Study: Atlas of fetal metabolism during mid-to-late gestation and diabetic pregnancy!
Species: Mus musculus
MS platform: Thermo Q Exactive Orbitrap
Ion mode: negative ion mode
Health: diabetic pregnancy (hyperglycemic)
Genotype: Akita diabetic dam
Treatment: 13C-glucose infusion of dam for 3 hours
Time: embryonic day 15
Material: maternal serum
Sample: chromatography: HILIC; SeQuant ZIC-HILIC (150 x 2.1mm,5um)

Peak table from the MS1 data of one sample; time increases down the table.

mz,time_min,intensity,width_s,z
228.074,9.58,2.3e5,22,-
159.076,9.58,2.3e5,22,-
171.076,9.58,2.1e5,22,-
259.021,9.58,1.6e5,19,-
145.794,9.58,1.5e5,19,-
202.094,9.58,1.2e5,19,-
123.056,9.63,5.4e5,15,-
157.060,9.63,4.9e5,22,-
123.077,9.63,4.6e5,15,-
145.044,9.63,4.0e5,25,-
348.000,9.63,3.7e5,41,-
185.055,9.63,3.3e5,25,-
201.050,9.63,3.3e5,15,-
913.210,9.63,3.2e5,22,-
245.077,9.63,2.8e5,22,-
583.542,9.63,2.6e5,19,-
123.006,9.63,2.6e5,31,-
123.036,9.63,2.2e5,19,-
91.242,9.63,2.1e5,25,-
145.557,9.63,2.0e5,22,-
640.090,9.63,2.0e5,19,-
145.584,9.63,2.0e5,19,-
98.023,9.63,1.9e5,28,-
168.080,9.63,1.8e5,28,-
290.687,9.63,1.8e5,15,-
132.047,9.63,1.7e5,19,-
249.071,9.63,1.4e5,15,-
174.039,9.63,9.0e4,28,-
123.027,9.69,3.7e5,19,-
129.065,9.69,3.5e5,19,-
477.075,9.69,2.7e5,28,-
173.495,9.69,2.5e5,25,-
233.076,9.69,2.1e5,31,-
243.506,9.69,1.8e5,28,-
182.990,9.69,1.5e5,95,-
183.028,9.69,1.3e5,126,-
145.024,9.74,3.7e5,22,-
87.030,9.74,2.3e5,25,-
184.984,9.74,1.1e5,28,-
145.060,9.79,3.4e5,25,-
145.048,9.79,2.7e5,16,-
145.011,9.79,2.4e5,38,-
123.060,9.79,7.5e4,22,-
182.936,9.84,1.7e5,51,-
274.076,9.84,7.4e4,16,-
168.980,9.90,1.6e5,16,-
103.997,9.90,5.2e4,48,-
165.039,9.95,4.0e5,22,-
88.038,9.95,2.6e5,13,-
118.997,9.95,1.3e5,16,-
201.134,9.95,9.6e4,19,-
112.959,9.95,6.4e4,399,-
112.984,9.95,5.4e4,13,-
199.169,9.95,5.3e4,382,-
119.033,9.95,3.9e4,26,-
291.119,10.01,2.8e5,16,-
313.003,10.01,1.5e5,16,-
501.119,10.01,1.2e5,22,-
358.955,10.01,7.8e4,19,-
344.997,10.01,6.9e4,13,-
182.951,10.01,5.5e4,45,-
146.044,10.01,4.4e4,13,-
102.063,10.01,3.4e4,13,-
897.242,10.06,3.5e5,26,1
257.991,10.06,1.7e5,23,-
129.054,10.06,5.7e4,389,-
255.026,10.06,4.8e4,16,-
210.971,10.06,4.7e4,13,-
182.946,10.06,4.5e4,13,-
130.049,10.06,2.9e4,373,-
71.012,10.06,2.7e4,76,-
96.956,10.11,4.3e5,29,-
431.015,10.11,2.1e5,23,-
449.025,10.11,1.4e5,16,-
611.142,10.11,1.3e5,16,-
261.001,10.11,1.2e5,19,-
411.041,10.11,7.1e4,19,-
919.225,10.11,6.7e4,13,-
794.260,10.11,6.7e4,16,-
244.963,10.11,6.6e4,402,-
205.034,10.11,5.5e4,13,-
161.044,10.11,4.8e4,201,-
185.026,10.11,4.4e4,60,-
157.086,10.11,3.5e4,366,-
142.049,10.11,3.4e4,204,-
351.056,10.16,2.8e5,13,1
459.063,10.16,2.3e5,13,-
661.094,10.16,7.1e4,23,-
175.023,10.16,7.1e4,29,-
162.956,10.16,7.0e4,263,-
184.934,10.16,4.3e4,38,-
995.216,10.16,4.1e4,13,-
73.028,10.16,3.9e4,386,-
389.133,10.22,2.4e5,22,-
388.971,10.22,2.1e5,22,-
182.937,10.22,1.4e5,19,-
365.118,10.22,8.5e4,13,-
704.126,10.22,6.9e4,35,-
166.973,10.22,6.9e4,16,-
389.083,10.22,6.8e4,25,-
